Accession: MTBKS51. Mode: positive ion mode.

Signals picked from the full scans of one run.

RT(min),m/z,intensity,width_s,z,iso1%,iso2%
4.87,1413.204,5.9e1,3,-,-,-
4.87,589.105,5.1e1,4,-,-,-
4.87,331.113,4.8e1,4,-,-,-
4.87,367.008,4.5e1,4,-,-,-
4.87,1072.136,4.4e1,3,-,-,-
4.87,1144.183,3.7e1,3,-,-,-
4.88,633.095,1.5e2,3,1,33,-
4.88,517.119,1.5e2,5,1,34,-
4.88,681.142,1.5e2,3,1,30,-
4.88,350.006,1.4e2,6,-,-,-
4.88,1385.247,1.4e2,3,1,62,-
4.88,1414.217,1.3e2,4,-,-,-
4.88,339.068,9.9e1,4,-,-,-
4.88,987.175,9.6e1,2,-,-,-
4.88,706.116,9.5e1,8,1,37,-
4.88,426.155,7.5e1,3,-,-,-
4.88,531.110,7.3e1,3,1,18,-
4.88,207.292,7.2e1,2,-,-,-
4.88,327.066,6.6e1,3,-,-,-
4.88,545.116,6.2e1,4,1,33,-
4.88,1399.174,6.2e1,3,-,-,-
4.88,665.114,6.0e1,4,-,-,-
4.88,391.064,5.9e1,3,-,-,-
4.88,503.106,5.5e1,3,-,-,-
4.88,701.129,5.0e1,4,-,-,-
4.88,1061.130,4.6e1,3,1,50,-
4.88,776.075,3.4e1,3,-,-,-
4.89,355.064,6.0e1,4,-,-,-
4.89,663.102,4.7e1,3,-,-,-
4.89,825.302,4.5e1,4,-,-,-
4.89,440.005,4.2e1,4,-,-,-
4.90,229.976,8.5e1,9,-,-,-
4.91,469.172,5.9e1,3,-,-,-
4.91,575.170,3.5e1,3,-,-,-
4.93,186.959,6.5e1,3,-,-,-
4.94,251.186,4.5e1,8,-,-,-
4.96,379.038,1.0e2,3,-,-,-
4.96,372.127,6.0e1,3,-,-,-
4.96,738.068,5.4e1,3,-,-,-
4.96,365.042,1.2e2,6,-,-,-
